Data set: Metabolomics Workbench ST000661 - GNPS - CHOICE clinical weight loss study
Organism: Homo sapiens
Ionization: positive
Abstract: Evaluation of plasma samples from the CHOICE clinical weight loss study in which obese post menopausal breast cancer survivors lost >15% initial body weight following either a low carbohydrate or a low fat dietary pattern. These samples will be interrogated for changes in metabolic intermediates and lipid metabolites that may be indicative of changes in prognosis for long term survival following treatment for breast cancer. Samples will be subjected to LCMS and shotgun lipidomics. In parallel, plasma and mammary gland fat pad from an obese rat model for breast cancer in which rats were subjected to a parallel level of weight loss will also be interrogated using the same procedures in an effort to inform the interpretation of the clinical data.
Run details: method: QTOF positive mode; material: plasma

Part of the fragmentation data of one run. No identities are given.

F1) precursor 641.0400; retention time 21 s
<mz_values>580.8080 389.1740 155.0659 433.2061 392.0544 579.5638 553.0626 173.0748 411.0307 195.0353 442.8466 217.1014 208.1000 631.7561 156.0702 622.7474 605.0731 605.2709</mz_values>
<intensity_values>100 52 45 45 39 36 31 31 30 30 28 20 19 17 17 17 16 16</intensity_values>

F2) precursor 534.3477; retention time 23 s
<mz_values>534.3474 517.3188 452.0760 288.0718 283.0652 133.0876 299.0468 177.1046 103.0790 392.1060 202.9671 370.0269 147.1068 147.1188 287.0651 89.0590 370.0798</mz_values>
<intensity_values>100 24 14 12 9 7 7 7 6 5 3 3 2 2 2 2 1</intensity_values>

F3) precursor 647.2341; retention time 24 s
<mz_values>548.9476 302.9474 482.9218 466.9466 319.0141 300.9446 548.7796 136.9414 466.8990 450.9289 546.9526 220.9384 352.9719 464.9543 294.8713 564.9238 316.9203 400.9281</mz_values>
<intensity_values>100 93 91 79 77 70 66 61 60 58 54 52 45 44 44 43 42 42</intensity_values>

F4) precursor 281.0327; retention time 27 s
<mz_values>281.0354 136.9771 138.9746 182.9694 180.9623 160.9033</mz_values>
<intensity_values>100 15 14 2 2 1</intensity_values>

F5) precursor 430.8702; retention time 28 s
<mz_values>234.9172 136.9407 332.8941 430.8702</mz_values>
<intensity_values>100 81 64 6</intensity_values>

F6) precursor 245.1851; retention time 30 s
<mz_values>245.1852 85.0428 142.1228 185.1271 143.1093 87.0578 89.0358 99.0830 227.1704 55.0601 168.1002 143.0540 125.0987 79.0557 81.0776 131.0842 124.1136 203.1596</mz_values>
<intensity_values>100 22 17 12 8 7 4 4 3 3 3 3 3 3 2 2 2 2</intensity_values>

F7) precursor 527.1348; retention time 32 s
<mz_values>283.0501 527.1382 407.2374 467.1942 390.9794 195.0455 428.9253</mz_values>
<intensity_values>100 65 6 5 5 3 3</intensity_values>

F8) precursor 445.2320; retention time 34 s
<mz_values>445.2350 59.0629 195.0361 251.1037 377.2540 404.0729</mz_values>
<intensity_values>100 53 12 7 6 4</intensity_values>

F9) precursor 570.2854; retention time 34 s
<mz_values>195.0364 570.2882 116.9689</mz_values>
<intensity_values>100 66 13</intensity_values>

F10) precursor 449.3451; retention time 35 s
<mz_values>449.3470 376.2541 74.0995 302.1844 308.9852 389.0961 163.0123 393.0685 97.0634 337.0163 195.0336</mz_values>
<intensity_values>100 52 21 10 8 7 5 2 2 2 2</intensity_values>

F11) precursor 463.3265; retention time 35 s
<mz_values>376.2568 463.3272 403.0753 302.1829 384.9667 88.0770 444.9919 331.0314</mz_values>
<intensity_values>100 100 29 6 5 4 4 3</intensity_values>

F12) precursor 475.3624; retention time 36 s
<mz_values>475.3642 376.2558 415.2097 100.1126 434.1764 473.8416 302.1916 414.9422 394.3097</mz_values>
<intensity_values>100 70 22 11 7 5 4 2 2</intensity_values>

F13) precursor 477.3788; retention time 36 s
<mz_values>477.3784 102.1292 376.2584 378.2605 377.2654 450.1995 283.0542 418.2071 375.1235 436.1583 302.1979 355.0057 101.1126 147.0889 60.0872</mz_values>
<intensity_values>100 44 34 8 5 5 5 5 5 4 3 2 2 1 1</intensity_values>

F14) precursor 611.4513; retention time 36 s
<mz_values>611.4507 376.2587 219.1748 375.0734</mz_values>
<intensity_values>100 51 29 2</intensity_values>

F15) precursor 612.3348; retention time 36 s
<mz_values>237.0828 612.3331 195.0365 376.2549 377.2589 219.1746 116.9673 594.2268 220.1765</mz_values>
<intensity_values>100 39 37 16 11 8 5 5 4</intensity_values>

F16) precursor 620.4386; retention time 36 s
<mz_values>245.1842 620.4294 376.2856 335.2048 414.2093 245.1577 185.1295 244.2262 245.8912</mz_values>
<intensity_values>100 56 8 6 5 5 5 4 4</intensity_values>

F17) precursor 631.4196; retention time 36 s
<mz_values>167.0855 256.1692 631.4218</mz_values>
<intensity_values>100 81 30</intensity_values>

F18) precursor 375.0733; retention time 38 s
<mz_values>314.9841 292.1998 293.0016 256.9669 148.8925 302.1807 232.9912</mz_values>
<intensity_values>100 71 22 17 13 9 8</intensity_values>

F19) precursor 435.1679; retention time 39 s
<mz_values>435.1688 229.0025 376.2602 183.0418 165.0317 379.1076 117.0104 377.2594 147.0199 303.1892 59.0636 135.0241 159.0208 293.1964 417.1561 129.0111 302.1875 377.2816</mz_values>
<intensity_values>100 61 43 28 21 12 11 10 7 7 6 3 3 3 3 3 2 2</intensity_values>

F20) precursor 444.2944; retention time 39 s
<mz_values>384.1114 376.2622 444.2937 383.9835 383.9629 253.9760 69.0479 346.0175 98.9760</mz_values>
<intensity_values>100 66 39 32 10 9 7 5 4</intensity_values>

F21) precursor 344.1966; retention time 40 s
<mz_values>59.0647 344.1975 286.1441 201.0546 85.0308 327.0788 285.2072 135.0439</mz_values>
<intensity_values>100 54 49 20 15 7 6 4</intensity_values>

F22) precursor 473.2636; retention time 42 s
<mz_values>473.2650 59.0644 195.0357 279.0924 413.0941 455.3236 116.9690 432.3152 456.1153 412.9794 237.0834</mz_values>
<intensity_values>100 36 9 5 1 1 1 1 1 1 1</intensity_values>

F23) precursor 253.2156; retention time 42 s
<mz_values>195.0365 116.9692 59.0647 134.9788 114.9540 152.9905</mz_values>
<intensity_values>100 77 43 7 6 3</intensity_values>

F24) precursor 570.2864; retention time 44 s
<mz_values>195.0367 570.2870 116.9691</mz_values>
<intensity_values>100 79 12</intensity_values>

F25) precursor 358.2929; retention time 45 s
<mz_values>358.2958 85.0305 256.9656 299.2219 341.0959 197.1888 305.2505 144.1021 60.0840 214.9496 154.9346 71.0892 323.2354 98.9772 215.1941 341.2396 57.0745</mz_values>
<intensity_values>100 15 14 12 2 2 2 1 1 1 1 1 1 1 1 1 1</intensity_values>

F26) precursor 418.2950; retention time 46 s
<mz_values>418.2929 387.2070 331.1399 383.2065 85.0318 387.1920 256.9685 377.0611 224.1778 402.1855 377.0323 332.9430 175.0143 120.0914 201.1142 331.1224 159.1226 133.1030</mz_values>
<intensity_values>100 17 13 10 8 7 7 7 6 5 5 5 4 4 4 3 3 3</intensity_values>

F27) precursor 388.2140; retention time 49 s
<mz_values>332.1341 175.0150 371.1903 331.1298 315.1315 176.0189 276.0708 195.0375 232.0804 231.0790 275.0679 328.0788 259.0684 314.1238 227.0455 83.0504</mz_values>
<intensity_values>100 33 23 22 20 19 8 6 4 4 4 3 3 3 3 3</intensity_values>

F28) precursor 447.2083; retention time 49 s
<mz_values>447.2053 353.1847 165.0302 391.1431 429.8937 297.1241 195.0341 331.1314 405.9488 429.0111 387.1943 98.9863 241.0634 368.9870 429.3406 391.1052 253.0916 208.9555</mz_values>
<intensity_values>100 18 12 10 9 7 6 5 3 3 3 3 2 2 2 2 2 2</intensity_values>

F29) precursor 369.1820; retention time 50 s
<mz_values>313.1196 369.1848 83.0513 257.0580 175.0152 227.0617 308.9806</mz_values>
<intensity_values>100 49 17 13 4 4 3</intensity_values>

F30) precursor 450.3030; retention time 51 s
<mz_values>432.8854 394.0892 338.0266 337.0232 320.9211 409.1725 393.0866 322.9142 210.9536 98.9848 433.1649 208.9509 195.0360 163.0150 59.0627 260.9943 367.1927</mz_values>
<intensity_values>100 72 29 23 21 20 17 16 13 13 9 8 8 8 5 4 3</intensity_values>
